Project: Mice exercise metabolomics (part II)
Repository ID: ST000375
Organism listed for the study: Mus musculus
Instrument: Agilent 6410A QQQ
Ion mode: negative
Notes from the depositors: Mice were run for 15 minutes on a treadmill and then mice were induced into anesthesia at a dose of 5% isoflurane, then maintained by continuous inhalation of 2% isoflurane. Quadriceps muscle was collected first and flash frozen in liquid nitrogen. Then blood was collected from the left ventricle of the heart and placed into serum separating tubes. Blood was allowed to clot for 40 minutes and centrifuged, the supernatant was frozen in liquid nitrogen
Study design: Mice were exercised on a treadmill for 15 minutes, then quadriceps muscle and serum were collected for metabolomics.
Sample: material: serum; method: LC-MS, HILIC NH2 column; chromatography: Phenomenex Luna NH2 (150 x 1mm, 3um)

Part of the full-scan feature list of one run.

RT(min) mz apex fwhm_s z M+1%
16.92 199.815 1.6e3 9 - -
16.92 136.946 1.0e3 6 - -
16.92 195.043 7.3e2 10 - -
16.94 165.024 1.7e3 10 - -
16.94 121.032 1.6e3 15 - -
16.94 505.277 7.5e2 19 - -
16.96 121.038 1.7e3 6 - -
16.96 257.829 1.3e3 7 - -
16.96 396.873 1.2e3 10 - -
16.96 259.924 8.3e2 22 - -
16.97 173.963 1.2e3 11 - -
16.97 273.889 7.4e2 10 - -
16.99 501.267 8.3e2 23 - -
17.01 503.281 1.3e3 49 - -
17.01 299.824 1.1e3 14 - -
17.01 219.848 9.1e2 25 - -
17.01 209.071 6.6e2 12 - -
17.02 214.917 1.6e3 25 - -
17.02 488.286 7.8e2 55 - -
17.02 515.287 7.1e2 64 - -
17.02 338.904 6.8e2 18 - -
17.04 259.026 9.7e2 10 - -
17.04 474.846 6.8e2 47 - -
17.06 160.844 2.0e3 43 - -
17.06 335.904 8.7e2 32 - -
17.07 112.939 1.9e3 9 - -
17.07 366.895 1.3e3 8 - -
17.07 314.907 1.2e3 13 - -
17.07 115.079 1.1e3 34 - -
17.07 257.924 9.8e2 7 - -
17.07 289.030 9.4e2 9 - -
17.07 195.037 8.8e2 26 - -
17.07 477.268 6.9e2 33 - -
17.09 209.938 2.1e3 12 - -
17.09 297.825 1.1e3 23 - -
17.09 159.850 7.1e2 7 - -
17.11 268.905 1.2e3 26 - -
17.11 461.272 9.7e2 17 - -
17.11 274.880 8.0e2 4 - -
17.11 968.003 7.0e2 36 - -
17.14 461.276 9.1e2 9 - -
17.14 256.237 8.0e2 20 - -
17.16 173.960 1.5e3 22 - -
17.16 339.033 7.3e2 6 - -
17.17 214.919 1.4e3 17 - -
17.19 134.896 1.6e3 22 - -
17.19 503.275 1.4e3 22 - -
17.21 489.279 1.5e3 58 - -
17.21 289.912 1.1e3 23 - -
17.21 311.910 1.1e3 22 - -
17.21 198.956 1.1e3 16 - -
17.21 143.109 1.0e3 23 - -
17.21 290.912 9.3e2 32 - -
17.21 314.911 8.9e2 6 - -
17.21 338.898 7.5e2 31 - -
17.21 209.064 6.8e2 16 - -
17.24 235.183 9.5e2 12 - -
17.24 155.949 6.7e2 23 - -
17.26 136.939 1.8e3 46 - -
17.26 199.807 1.8e3 22 - -
17.26 174.957 1.6e3 27 - -
17.26 133.018 1.1e3 16 - -
17.26 212.932 8.1e2 14 - -
17.27 310.904 2.0e3 22 - -
17.27 255.827 1.4e3 10 - -
17.29 209.938 2.0e3 11 - -
17.29 314.906 1.3e3 12 - -
17.29 261.059 1.1e3 19 - -
17.31 461.272 8.6e2 8 - -
17.32 470.257 8.1e2 63 - -
17.32 299.818 7.5e2 7 - -
17.32 332.918 7.2e2 31 - -
17.34 366.892 1.4e3 6 - -
17.34 196.906 1.3e3 23 - -
17.34 221.844 7.7e2 5 - -
17.34 174.062 7.5e2 22 - -
17.34 350.860 7.3e2 8 - -
17.36 257.928 1.0e3 18 - -
17.36 293.892 7.3e2 19 - -
17.37 162.841 2.2e3 22 - -
17.37 1040.037 1.9e3 9 - -
17.37 1033.986 1.3e3 5 - -
17.37 880.023 1.2e3 32 - -
17.37 1031.978 1.1e3 6 - -
17.37 227.204 7.3e2 14 - -
17.51 440.876 8.3e2 26 - -
17.52 174.960 1.5e3 10 - -
17.52 314.907 1.2e3 29 - -
17.52 311.909 1.0e3 13 - -
17.52 444.247 8.0e2 36 - -
17.56 313.911 8.1e2 8 - -
17.56 250.985 7.6e2 22 - -
17.56 121.033 6.6e2 27 - -
17.57 257.822 1.4e3 29 - -
17.57 366.896 1.1e3 9 - -
17.57 290.911 9.3e2 9 - -
17.57 256.238 7.5e2 17 - -
17.57 294.891 6.9e2 8 - -
17.59 330.924 1.6e3 9 - -
17.59 297.828 1.1e3 6 - -
17.59 488.288 8.9e2 18 - -
17.59 299.827 8.7e2 9 - -
17.59 259.818 7.2e2 30 - -
17.59 449.290 7.1e2 20 - -
17.59 515.285 6.6e2 51 - -
17.61 366.891 1.6e3 13 - -
17.61 337.901 1.3e3 36 - -
17.61 433.295 1.3e3 9 - -
17.61 325.023 1.3e3 65 - -
17.61 257.929 1.2e3 34 - -
17.61 335.905 1.1e3 25 - -
17.61 365.894 7.5e2 25 - -
17.62 283.267 2.2e3 17 - -
17.62 285.101 8.7e2 28 - -
17.62 370.872 7.0e2 18 - -
17.64 214.917 1.4e3 14 - -
17.64 143.109 1.1e3 20 - -
17.64 461.277 8.1e2 13 - -
17.64 293.895 7.4e2 27 - -
17.64 209.072 7.2e2 14 - -
17.64 211.938 6.9e2 7 - -
17.66 310.903 2.0e3 9 - -
17.66 174.956 1.4e3 8 - -
17.66 505.273 8.0e2 16 - -
17.69 274.884 1.1e3 26 - -
17.69 193.057 8.3e2 22 - -
17.69 352.861 8.0e2 20 - -
17.70 350.863 1.6e3 13 - -
17.70 116.930 9.9e2 13 - -
17.70 290.906 8.3e2 6 - -
17.70 59.017 7.4e2 67 - -
17.72 176.899 1.3e3 15 - -
17.74 420.011 2.2e3 9 - -
17.74 116.933 1.4e3 10 - -
17.74 422.013 9.1e2 10 - -
17.75 440.033 1.1e3 9 - -
17.75 273.887 1.0e3 16 - -
17.75 195.037 9.5e2 6 - -
17.75 518.005 8.0e2 6 - -
17.75 725.109 7.6e2 7 - -
17.77 157.125 1.6e3 42 - -
17.77 198.957 1.2e3 52 - -
17.77 334.151 6.9e2 10 - -
17.79 141.019 7.2e2 29 - -
17.82 115.078 1.2e3 29 - -
17.82 176.049 1.1e3 34 - -
17.84 806.988 8.1e2 50 - -
17.85 160.847 2.1e3 12 - -
17.85 396.869 1.5e3 35 - -
17.85 297.829 1.4e3 13 - -
17.85 235.184 7.1e2 27 - -
17.87 997.013 7.8e2 94 - -
17.89 209.937 2.0e3 29 - -
17.89 162.842 1.9e3 34 - -
17.89 365.888 6.9e2 8 - -
17.90 214.916 1.9e3 16 - -
17.90 635.359 1.1e3 113 - -
17.90 219.849 1.1e3 34 - -
17.90 352.857 7.7e2 22 - -
17.92 255.825 1.6e3 58 - -
17.94 270.899 7.1e2 25 - -
17.94 221.849 6.8e2 20 - -
17.95 440.878 7.7e2 6 - -
17.95 488.288 7.3e2 17 - -
17.97 249.039 1.7e3 55 - -
17.97 211.934 9.2e2 21 - -
17.99 314.912 1.1e3 7 - -
17.99 212.936 8.6e2 10 - -
17.99 290.911 8.4e2 21 - -
17.99 370.875 7.1e2 15 - -
17.99 505.280 7.1e2 17 - -
18.00 293.892 7.3e2 10 - -
18.02 257.826 1.3e3 7 - -
18.02 311.911 1.1e3 62 - -
18.02 461.275 9.4e2 31 - -
18.02 259.925 8.7e2 43 - -
18.02 208.073 7.2e2 28 - -
18.04 297.824 1.3e3 30 - -
18.04 440.874 7.7e2 13 - -
18.04 339.031 7.2e2 11 - -
18.05 330.925 2.1e3 21 - -
18.05 347.047 1.3e3 8 - -
18.05 235.187 7.8e2 7 - -
18.05 352.864 7.6e2 16 - -
18.09 257.926 1.2e3 14 - -
18.09 1040.036 8.7e2 76 - -
18.09 235.182 7.7e2 13 - -
18.10 310.905 2.2e3 68 - -
18.10 176.045 1.3e3 15 - -
18.10 313.914 9.6e2 20 - -
18.10 337.905 9.5e2 5 - -
18.10 370.868 7.7e2 21 - -
18.10 327.018 6.6e2 25 - -
18.12 283.265 1.8e3 15 - -
18.12 212.932 8.9e2 11 - -
18.12 444.245 7.1e2 15 - -
18.14 195.040 7.2e2 10 - -
18.15 489.275 1.1e3 10 - -
18.15 274.882 8.7e2 17 - -
18.17 330.920 1.8e3 49 - -
18.17 214.917 1.7e3 30 - -
18.17 365.892 6.9e2 17 - -
18.17 350.862 6.8e2 13 - -
18.19 433.298 1.5e3 132 - -
18.19 268.906 1.0e3 6 - -
18.20 160.845 2.1e3 81 - -
18.20 162.840 1.9e3 12 - -
18.20 366.888 1.5e3 8 - -
18.22 299.825 8.6e2 22 - -
18.22 116.966 6.9e2 26 - -
18.24 219.847 9.8e2 16 - -
18.24 299.819 9.1e2 15 - -
18.24 259.919 7.2e2 11 - -
18.24 212.936 7.1e2 10 - -
18.25 162.843 1.9e3 21 - -
18.25 157.127 1.7e3 23 - -
18.27 199.806 1.5e3 15 - -
18.27 268.903 1.4e3 42 - -
18.27 211.934 1.1e3 32 - -
18.27 171.141 9.0e2 15 - -
18.27 339.036 7.7e2 24 - -
18.27 260.920 7.1e2 10 - -
18.27 195.036 6.7e2 25 - -
18.29 352.862 7.6e2 12 - -
18.29 209.068 7.0e2 14 - -
18.30 209.937 2.2e3 35 - -
18.30 271.163 6.7e2 24 - -
18.30 159.848 6.7e2 17 - -
18.32 784.148 1.1e3 11 1 45
18.32 311.915 9.1e2 9 - -
18.32 501.269 8.9e2 66 - -
18.32 285.103 8.3e2 28 - -
18.35 176.049 1.2e3 48 - -
18.35 143.108 1.1e3 25 - -
18.35 133.016 9.4e2 11 - -
18.35 293.892 8.2e2 17 - -
18.37 366.892 1.7e3 52 - -
18.37 440.876 7.9e2 37 - -
18.37 332.916 7.6e2 10 - -
18.37 276.931 7.2e2 21 - -
18.37 352.858 7.0e2 5 - -
18.39 208.075 8.7e2 23 - -
18.39 164.839 7.8e2 36 - -
18.40 189.044 8.2e2 12 - -
18.40 193.056 7.7e2 27 - -
18.40 155.950 7.5e2 20 - -
18.40 350.865 7.0e2 14 - -
18.40 338.897 6.9e2 8 - -
18.42 314.912 1.3e3 9 - -
18.42 261.061 1.0e3 69 - -
18.42 370.875 6.8e2 13 - -
18.44 219.847 1.1e3 11 - -
18.44 274.885 8.9e2 18 - -
18.47 221.846 7.3e2 24 - -
18.49 199.810 1.6e3 33 - -
18.49 337.901 1.2e3 30 - -
18.49 335.909 1.1e3 14 - -
18.49 177.044 1.1e3 15 - -
18.49 259.819 8.4e2 40 - -
18.49 174.064 6.6e2 9 - -
18.50 880.023 8.1e2 96 - -
18.50 121.035 6.7e2 10 - -
18.50 155.953 6.7e2 14 - -
18.52 289.914 1.1e3 17 - -
18.52 293.896 6.7e2 13 - -
18.54 194.913 1.9e3 8 - -
18.54 136.942 1.9e3 25 - -
18.54 297.826 1.3e3 30 - -
18.54 235.184 7.1e2 15 - -
18.55 474.844 7.5e2 49 - -
18.57 444.240 8.5e2 20 - -
18.59 249.043 1.7e3 10 - -
18.59 219.850 1.2e3 18 - -
18.59 501.274 9.3e2 10 - -
18.59 230.920 7.3e2 10 - -
18.60 515.287 6.9e2 81 - -
18.62 332.920 1.0e3 39 - -
18.62 259.924 9.6e2 28 - -
18.62 276.938 7.5e2 13 - -
18.64 195.817 2.2e3 12 - -
18.67 425.095 2.1e3 11 1 17
18.67 85.033 1.9e3 10 - -
18.67 171.142 8.7e2 21 - -
18.67 822.014 7.3e2 7 - -
18.67 285.106 7.3e2 5 - -
18.67 802.034 7.2e2 6 - -
18.69 391.038 2.2e3 4 - -
18.69 450.951 1.8e3 12 1 28
18.69 73.034 1.3e3 8 - -
18.69 213.007 9.7e2 5 - -
18.69 642.005 9.4e2 13 - -
18.69 424.100 8.0e2 6 - -
18.69 780.026 8.0e2 8 - -
18.69 174.061 7.4e2 23 - -
18.70 820.046 7.9e2 9 - -
18.70 173.131 6.6e2 9 - -
18.72 198.961 9.1e2 9 - -
18.77 198.957 1.2e3 12 - -
18.77 430.119 1.0e3 5 - -
18.77 152.049 9.8e2 10 - -
18.77 449.293 8.0e2 72 - -
18.77 164.840 6.7e2 15 - -
18.79 179.032 2.0e3 6 - -
18.79 161.022 9.8e2 5 - -
18.79 256.239 9.4e2 22 - -
18.79 171.142 8.6e2 38 - -
18.79 90.023 8.6e2 9 - -
18.80 89.046 9.6e2 6 - -
18.80 444.242 7.1e2 15 - -
18.82 416.106 1.9e3 10 - -
18.82 455.975 1.2e3 8 - -
18.84 283.268 1.9e3 98 - -
18.84 411.081 1.1e3 21 - -
18.84 534.943 9.1e2 9 - -
18.85 185.991 6.9e2 6 - -
18.87 257.822 1.7e3 65 - -
18.87 310.904 1.4e3 8 - -
18.87 257.927 1.2e3 8 - -
18.89 325.023 7.6e2 11 - -
18.89 529.295 7.0e2 18 - -
18.90 160.844 1.9e3 22 - -
18.92 143.111 1.1e3 37 - -
18.92 299.827 9.0e2 9 - -
18.92 285.102 8.4e2 20 - -
18.94 219.849 9.8e2 9 - -
18.94 268.904 9.7e2 15 - -
18.94 152.992 7.6e2 5 - -
18.94 141.020 7.4e2 39 - -
18.94 248.045 6.6e2 22 - -
18.95 248.974 2.1e3 22 - -
18.95 855.980 7.3e2 39 - -
18.95 505.279 6.8e2 35 - -
18.95 352.861 6.6e2 27 - -
18.97 194.913 1.7e3 6 - -
18.97 275.024 1.1e3 23 - -
18.99 337.900 1.4e3 13 - -
18.99 461.274 1.2e3 112 - -
18.99 256.238 7.8e2 9 - -
19.00 262.965 1.6e3 8 - -
19.00 166.979 1.3e3 6 - -
19.00 211.932 7.9e2 9 - -
19.02 460.235 6.6e2 20 - -
19.04 194.908 1.8e3 6 - -
19.04 257.820 1.2e3 6 - -
19.04 169.996 9.5e2 7 - -
19.04 290.911 8.0e2 6 - -
19.07 330.923 2.2e3 86 - -
19.07 136.939 2.0e3 115 - -
19.07 325.023 8.7e2 18 - -
19.07 270.940 8.2e2 22 - -
19.09 162.841 1.7e3 34 - -
19.09 335.901 9.8e2 10 - -
19.09 276.934 8.6e2 33 - -
19.09 260.923 8.1e2 14 - -
19.09 155.949 7.8e2 24 - -
19.09 293.889 6.6e2 8 - -
19.10 310.909 2.2e3 17 - -
19.10 249.038 1.3e3 28 - -
19.10 192.030 1.2e3 9 - -
19.10 155.953 8.6e2 17 - -
19.10 121.032 7.2e2 27 - -
19.12 365.892 7.5e2 21 - -
19.12 209.069 7.5e2 14 - -
19.12 294.003 7.4e2 22 - -
19.12 331.923 7.0e2 19 - -
19.14 209.939 2.2e3 20 - -
19.14 268.906 9.4e2 12 - -
19.14 338.903 9.2e2 22 - -
19.14 442.870 7.3e2 63 - -
19.14 395.868 7.0e2 17 - -
19.14 193.055 6.8e2 17 - -
19.15 314.910 1.5e3 33 - -
19.15 311.911 1.3e3 27 - -
19.15 289.915 9.8e2 24 - -
19.15 221.847 7.8e2 13 - -
19.17 366.889 1.4e3 14 - -
19.17 115.079 9.8e2 46 - -
19.19 219.852 9.0e2 15 - -
19.20 297.827 1.2e3 20 - -
19.20 290.913 8.6e2 11 - -
19.20 177.043 8.0e2 13 - -
19.20 256.241 7.9e2 7 - -
19.22 209.936 2.2e3 17 - -
19.22 338.897 9.8e2 17 - -
19.22 248.048 7.5e2 8 - -
19.24 310.905 2.0e3 33 - -
19.24 208.073 8.2e2 19 - -
19.24 350.863 7.2e2 12 - -
19.25 274.885 9.9e2 32 - -
19.25 474.847 8.1e2 20 - -
19.27 194.911 1.9e3 17 - -
19.27 249.042 1.3e3 6 - -
19.27 259.923 1.0e3 6 - -
19.27 332.917 1.0e3 32 - -
19.27 371.973 6.9e2 7 - -
19.29 162.844 1.8e3 20 - -
19.29 173.963 1.7e3 19 - -
19.29 157.127 1.6e3 53 - -
19.29 444.243 8.3e2 58 - -
19.32 479.890 1.1e3 10 - -
